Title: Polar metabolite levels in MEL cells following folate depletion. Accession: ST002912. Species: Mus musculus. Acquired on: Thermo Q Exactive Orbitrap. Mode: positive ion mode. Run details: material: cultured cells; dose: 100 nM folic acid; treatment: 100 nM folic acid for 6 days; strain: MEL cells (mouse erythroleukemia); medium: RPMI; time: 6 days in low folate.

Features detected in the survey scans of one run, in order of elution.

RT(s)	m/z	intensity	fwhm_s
280	114.066	1.6e5	17
280	246.133	6.2e4	13
280	243.206	5.7e4	9
280	290.176	5.0e4	4
281	118.082	3.0e5	17
281	240.071	3.0e5	33
281	139.067	2.1e5	16
281	361.173	2.1e5	16
281	355.216	7.2e4	13
281	159.169	7.1e4	38
281	193.134	5.8e4	7
281	710.519	5.4e4	6
281	439.382	5.0e4	4
282	267.008	2.7e5	33
283	334.113	3.3e5	23
283	336.195	1.8e5	16
283	245.026	1.5e5	32
283	116.079	1.3e5	13
283	247.091	1.3e5	41
283	355.116	8.9e4	105
283	454.419	7.9e4	12
283	336.310	7.7e4	10
283	342.160	7.0e4	9
283	282.150	6.4e4	7
283	168.158	5.4e4	10
283	84.508	5.3e4	16
284	236.164	2.4e5	29
284	117.088	2.0e5	17
284	190.126	8.0e4	6
284	199.049	7.8e4	9
284	148.060	7.4e4	7
284	702.539	6.5e4	10
284	198.149	5.7e4	6
284	422.384	5.2e4	4
286	289.055	2.6e5	23
286	247.166	1.1e5	69
286	291.157	9.4e4	32
286	228.142	7.7e4	44
286	254.211	6.4e4	4
286	425.931	5.9e4	4
286	550.629	5.3e4	9
286	411.045	5.3e4	9
286	483.409	4.9e4	10
286	328.172	1.3e5	19
286	328.248	5.2e4	14
287	114.111	2.9e5	265
287	709.515	1.9e5	248
287	193.083	1.7e5	20
287	227.085	1.4e5	39
287	226.082	1.2e5	19
287	211.200	1.1e5	91
287	228.123	9.2e4	69
287	721.592	9.1e4	16
287	258.074	8.7e4	38
287	100.112	8.6e4	14
287	211.169	8.2e4	7
287	361.208	7.9e4	9
287	280.162	6.9e4	4
287	400.243	6.7e4	48
287	399.346	6.6e4	6
287	203.183	6.1e4	7
287	142.086	6.0e4	7
287	127.087	5.6e4	9
289	357.249	1.7e5	17
289	411.431	5.8e4	4
289	496.420	5.3e4	7
289	354.285	5.2e4	10
289	362.173	5.0e4	4
290	227.139	5.1e5	90
290	369.149	2.6e5	39
290	166.097	1.1e5	6
290	391.218	9.7e4	24
290	83.060	8.3e4	13
290	131.162	7.9e4	19
290	318.300	6.9e4	4
290	537.536	6.2e4	6
290	297.169	5.6e4	6
290	343.295	5.5e4	14
291	128.101	5.8e5	10
291	647.458	1.6e5	237
291	184.097	1.2e5	41
291	202.035	1.1e5	71
291	250.051	1.1e5	13
291	768.588	1.0e5	19
291	155.107	9.6e4	107
291	810.597	8.5e4	22
291	288.112	8.2e4	30
291	176.175	8.2e4	14
291	719.577	6.9e4	36
291	513.448	6.6e4	13
291	170.117	6.6e4	13
291	360.310	6.5e4	13
291	335.116	5.6e4	12
291	294.154	5.6e4	9
291	413.374	5.1e4	4
291	272.185	4.9e4	6
292	410.174	1.2e5	10
292	429.279	6.3e4	16
293	111.081	3.5e5	19
293	149.060	3.3e5	14
293	131.049	1.5e5	17
293	190.086	8.2e4	6
293	201.087	8.0e4	7
293	773.623	8.0e4	29
293	125.107	7.9e4	68
293	346.258	7.5e4	65
293	747.572	6.6e4	19
293	527.434	6.0e4	4
293	304.212	6.0e4	7
293	252.159	5.1e4	4
294	234.077	3.3e5	210
294	140.079	2.4e5	17
294	103.054	2.4e5	16
294	158.090	2.3e5	20
294	167.083	1.8e5	16
294	251.981	1.2e5	19
294	346.161	9.7e4	21
294	358.222	8.9e4	5
294	91.743	8.7e4	13
294	811.668	8.1e4	16
294	120.085	7.4e4	10
294	768.552	7.2e4	9
294	296.258	6.8e4	9
294	190.126	6.3e4	20
294	414.246	5.9e4	9
294	274.201	5.8e4	12
294	178.053	5.4e4	6
294	77.038	5.3e4	12
294	311.221	4.9e4	6
296	143.081	5.7e5	16
296	125.071	3.1e5	30
296	210.050	2.3e5	19
296	220.077	2.3e5	19
296	171.103	2.1e5	19
296	178.118	2.0e5	19
296	169.084	1.8e5	17
296	420.201	1.1e5	10
296	198.095	1.0e5	10
296	114.073	9.3e4	19
296	178.072	8.2e4	20
296	404.217	8.0e4	10
296	188.068	7.1e4	13
296	118.065	7.0e4	10
296	84.509	6.9e4	10
296	255.087	6.6e4	6
296	809.586	6.5e4	22
296	169.134	6.3e4	6
296	252.109	5.9e4	7
296	288.180	5.5e4	16
296	447.346	5.3e4	4
296	330.191	5.2e4	4
296	306.181	5.2e4	4
296	271.226	5.2e4	6
296	318.191	4.9e4	6
296	335.192	1.1e5	68
297	228.123	9.1e4	19
297	257.152	8.7e4	6
297	692.557	8.5e4	9
297	254.175	8.1e4	33
297	149.013	6.7e4	55
297	254.211	6.4e4	4
297	203.048	6.3e4	9
297	260.070	5.8e4	6
297	308.185	5.7e4	13
297	503.420	5.3e4	10
297	273.997	5.3e4	6
297	360.180	5.1e4	7
299	704.521	7.9e4	19
299	155.154	7.4e4	6
299	127.087	6.6e4	32
299	544.458	5.5e4	4
299	286.201	5.1e4	4
300	208.064	7.9e4	23
300	255.128	7.8e4	9
300	272.138	6.5e4	12
300	286.140	5.8e4	4
300	277.180	5.3e4	4
300	267.195	5.2e4	19
300	295.153	5.1e4	6
301	277.199	1.1e5	8
301	100.076	7.4e4	19
301	570.457	7.1e4	9
301	302.232	7.0e4	6
301	421.335	6.6e4	33
301	311.185	6.1e4	22
301	112.076	6.0e4	9
301	252.159	5.7e4	15
303	270.119	3.0e5	15
303	165.114	1.0e5	67
303	166.097	8.3e4	54
303	299.054	5.2e4	12
303	411.430	5.1e4	10
303	721.592	5.0e4	9
303	154.086	5.0e4	6
304	254.125	6.7e5	19
304	276.195	5.3e5	180
304	253.117	4.2e5	19
304	116.053	1.7e5	268
304	269.135	1.4e5	16
304	234.145	7.6e4	39
304	748.613	7.5e4	16
304	719.576	6.9e4	6
304	388.254	5.8e4	13
304	260.185	5.5e4	26
304	262.143	5.1e4	6
304	118.123	4.9e4	6
306	156.138	7.4e4	124
306	184.133	7.4e4	29
307	212.149	1.7e5	17
309	139.098	7.2e5	23
309	155.056	1.7e5	32
309	189.073	1.3e5	17
309	240.142	8.9e4	81
309	290.134	8.0e4	49
309	210.134	7.3e4	16
309	768.550	5.9e4	23
309	148.097	5.7e4	23
309	354.285	5.5e4	7
309	178.986	4.9e4	12
310	120.065	5.3e4	15
310	142.086	5.0e4	6
313	168.065	6.2e4	22
313	140.101	5.0e4	10
316	298.347	5.2e4	22
318	120.102	1.5e5	13
318	113.054	9.6e4	18
318	238.180	6.4e4	25
318	294.122	5.5e4	9
319	455.188	2.9e5	12
319	187.120	2.2e5	15
319	183.149	1.8e5	153
319	182.104	1.6e5	16
319	311.148	1.4e5	70
319	364.136	1.2e5	65
319	330.060	1.1e5	39
319	164.067	6.6e4	18
319	200.092	6.5e4	20
319	203.183	5.6e4	36
319	172.097	5.4e4	31
319	275.233	5.2e4	31
319	254.211	5.1e4	3
319	279.093	4.9e4	9
320	127.123	9.9e4	20
320	207.124	8.8e4	68
320	250.080	8.0e4	7
320	189.087	7.9e4	42
320	266.091	6.7e4	46
320	201.087	6.7e4	25
320	193.002	6.7e4	12
320	180.102	6.6e4	28
320	159.028	5.9e4	12
320	277.180	5.8e4	4
320	550.629	5.7e4	10
320	179.067	5.6e4	13
320	154.086	5.6e4	12
320	156.102	5.4e4	15
320	178.072	5.1e4	12
320	256.227	5.0e4	45
321	308.117	8.4e4	28
322	148.025	8.0e4	78
322	168.158	7.2e4	57
322	246.133	6.5e4	22
322	614.483	5.5e4	9
322	198.149	5.2e4	9
323	384.403	2.2e5	29
323	206.066	7.2e4	33
325	212.091	8.3e4	7
325	156.077	8.1e4	10
325	163.133	7.1e4	28
325	209.154	6.3e4	15
325	384.311	5.1e4	7
326	173.092	2.9e5	19
326	199.049	6.9e4	36
326	227.103	6.0e4	42
328	273.157	1.2e5	10
328	268.140	9.5e4	9
328	257.153	7.3e4	29
328	772.583	7.2e4	25
328	211.169	7.1e4	58
328	212.128	5.8e4	13
328	439.382	4.9e4	4
329	111.055	1.1e5	17
329	269.211	8.6e4	68
329	159.169	7.5e4	32
329	372.154	5.9e4	13
331	252.102	1.4e5	18
331	139.113	1.3e5	12
331	250.051	1.2e5	14
331	261.121	9.4e4	17
331	216.058	8.2e4	22
331	144.102	8.1e4	17
331	308.091	8.0e4	71
331	748.613	7.6e4	19
331	203.103	7.6e4	14
331	126.066	6.8e4	17
331	391.219	6.3e4	17
331	209.069	6.2e4	16
331	152.071	6.1e4	10
331	373.242	5.8e4	14
331	374.105	4.9e4	23
332	243.170	4.7e5	22
332	236.124	2.9e5	19
332	209.092	2.9e5	17
332	176.066	2.3e5	19
332	168.138	1.8e5	308
332	241.059	1.2e5	238
332	129.066	9.1e4	48
332	150.112	8.9e4	58
332	774.598	8.0e4	9
332	133.133	7.4e4	42
332	188.092	7.3e4	32
332	160.181	7.2e4	57
332	704.521	7.2e4	6
332	810.598	7.2e4	12
332	148.097	7.0e4	14
332	550.628	6.9e4	7
332	117.139	6.8e4	10
332	297.242	5.7e4	6
332	258.170	5.5e4	7
332	773.623	5.2e4	22
332	248.164	5.1e4	9
333	89.107	4.3e5	35
333	469.436	2.0e5	14
333	221.092	1.8e5	20
333	138.122	1.5e5	19
333	133.099	1.2e5	19
333	648.462	1.0e5	46
333	258.108	8.3e4	13
333	243.141	7.0e4	12
333	806.568	6.0e4	6
333	294.181	5.5e4	6
333	185.092	5.4e4	12
333	614.483	5.4e4	22
335	132.097	2.5e5	12
335	370.233	2.4e5	17
335	83.060	1.1e5	61
335	200.128	8.2e4	46
335	91.743	7.2e4	10
335	789.617	7.0e4	10
335	770.603	6.3e4	12
335	259.982	5.3e4	10
335	354.983	5.3e4	4
335	187.126	5.3e4	13
336	141.123	1.1e5	20
336	721.592	6.8e4	9
336	311.269	6.8e4	131
336	246.170	6.5e4	9
336	262.144	5.1e4	7
336	323.145	5.1e4	12
336	120.065	5.0e4	7
338	190.107	5.4e5	88
338	125.082	6.7e4	23
338	126.128	6.2e4	7
339	241.093	1.2e5	14
339	98.096	8.9e4	208
339	570.457	8.5e4	59
339	783.570	5.1e4	6
339	203.184	5.1e4	9
341	281.086	1.1e5	16
341	281.175	7.0e4	11
341	206.066	6.7e4	13
341	127.087	5.7e4	9
341	205.086	5.5e4	6
342	228.142	6.3e4	16
342	238.228	5.5e4	13
344	132.109	8.7e4	7
344	144.927	8.3e4	17
344	163.133	7.7e4	16
344	155.118	6.0e4	25
344	434.335	5.2e4	12
345	162.068	1.4e5	19
345	88.051	1.4e5	13
345	128.045	1.3e5	17
345	189.087	6.8e4	7
345	76.076	6.4e4	12
345	86.060	6.0e4	10
345	238.180	5.6e4	12
345	383.217	5.5e4	6
346	156.138	5.8e4	7
348	188.092	7.3e4	17
349	184.133	6.5e4	22
349	190.126	6.0e4	7
351	205.126	1.9e5	20
351	680.479	8.2e4	96
351	290.269	7.0e4	180
351	275.233	5.2e4	19
351	339.141	5.0e4	13
352	297.165	3.2e5	19
352	252.108	1.8e5	19
352	206.040	1.3e5	26
354	344.163	1.6e5	29
354	368.425	6.4e4	4
355	132.097	1.7e5	12
355	160.152	1.3e5	141
355	300.216	7.6e4	15
355	473.102	5.4e4	14
355	298.347	5.2e4	6
355	422.384	5.0e4	4
355	274.201	4.9e4	20
357	172.115	6.3e5	324
